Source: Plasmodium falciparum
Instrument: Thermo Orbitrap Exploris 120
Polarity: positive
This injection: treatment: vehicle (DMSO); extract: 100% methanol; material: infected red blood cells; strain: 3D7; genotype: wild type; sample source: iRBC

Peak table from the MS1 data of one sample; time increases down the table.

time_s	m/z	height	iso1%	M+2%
680	232.598	2.4e5	-	-
680	168.069	2.3e5	-	-
681	455.254	1.5e6	25	-
681	195.080	1.1e6	-	-
681	717.061	5.4e5	-	-
681	122.081	2.3e5	-	-
681	226.155	2.2e5	-	-
682	428.037	2.2e6	9	-
682	431.073	1.1e6	-	-
682	270.083	9.3e5	-	-
682	378.070	8.0e5	-	-
682	787.669	6.8e5	-	-
682	356.087	4.4e5	-	-
682	350.149	3.8e5	-	-
682	704.578	2.9e5	-	-
682	180.105	2.7e5	-	-
682	811.668	2.4e5	-	-
683	341.149	1.0e6	-	-
683	453.327	7.1e5	-	-
683	531.252	6.6e5	-	-
683	435.165	4.9e5	-	-
683	762.593	4.5e5	-	-
683	526.373	2.7e5	-	-
684	147.072	1.5e6	-	-
684	232.092	7.8e5	-	-
684	409.154	7.4e5	-	-
684	709.073	5.6e5	-	-
684	202.107	5.5e5	-	-
684	112.050	4.5e5	-	-
684	229.182	4.1e5	-	-
684	147.069	4.0e5	-	-
684	483.150	3.9e5	-	-
684	124.039	2.6e5	-	-
685	147.079	2.3e6	-	-
685	147.080	2.2e6	-	-
685	186.106	1.5e6	-	-
685	300.084	1.4e6	12	-
685	147.071	1.2e6	-	-
685	713.067	1.1e6	-	-
685	245.106	5.6e5	-	-
